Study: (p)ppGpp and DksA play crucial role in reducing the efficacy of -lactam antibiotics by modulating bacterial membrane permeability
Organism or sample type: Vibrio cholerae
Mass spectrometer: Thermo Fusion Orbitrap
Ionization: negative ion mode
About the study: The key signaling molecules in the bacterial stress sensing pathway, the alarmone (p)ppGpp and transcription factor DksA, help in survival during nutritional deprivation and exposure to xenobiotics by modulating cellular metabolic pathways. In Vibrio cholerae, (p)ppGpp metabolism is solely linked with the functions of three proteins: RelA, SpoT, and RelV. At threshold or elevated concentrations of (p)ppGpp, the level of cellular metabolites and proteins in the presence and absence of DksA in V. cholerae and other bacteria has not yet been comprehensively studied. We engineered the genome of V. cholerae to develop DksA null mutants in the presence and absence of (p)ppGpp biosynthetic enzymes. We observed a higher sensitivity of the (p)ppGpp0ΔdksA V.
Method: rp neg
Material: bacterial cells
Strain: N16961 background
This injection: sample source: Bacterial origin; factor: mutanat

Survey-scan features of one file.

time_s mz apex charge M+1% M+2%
215 297.9008 5.2e3 - - -
215 197.8522 4.6e3 - - -
215 664.2687 3.5e3 - - -
215 473.0830 3.3e3 - - -
217 263.0442 2.3e4 - - -
217 90.9932 1.9e4 - - -
217 700.0779 9.5e3 - - -
217 256.8221 6.4e3 - - -
217 452.9231 6.3e3 - - -
217 323.9095 5.6e3 - - -
217 511.7924 3.9e3 - - -
217 420.8688 3.8e3 - - -
217 479.8690 3.8e3 - - -
217 264.9347 3.2e3 - - -
217 232.9445 2.8e3 - - -
217 443.8310 2.7e3 - - -
219 121.9439 1.4e4 - - -
219 443.8655 1.1e4 - - -
219 238.9318 1.0e4 - - -
219 533.1741 9.7e3 - - -
219 384.9356 9.7e3 - - -
219 166.9243 6.2e3 - - -
219 124.0402 5.1e3 - - -
219 213.8732 4.8e3 - - -
219 320.8865 4.7e3 - - -
219 731.0082 2.8e3 - - -
221 298.0699 1.7e4 - - -
221 375.8781 1.7e4 - - -
221 317.0993 9.5e3 - - -
221 396.8913 6.4e3 - - -
221 253.8269 6.4e3 - - -
221 401.9257 5.9e3 - - -
221 255.9220 4.4e3 - - -
221 514.8935 4.0e3 - - -
221 520.9104 3.3e3 - - -
221 531.8837 3.1e3 - - -
221 174.8871 3.1e3 - - -
223 197.9632 1.3e4 - - -
223 259.9338 1.1e4 - - -
223 394.8909 1.0e4 - - -
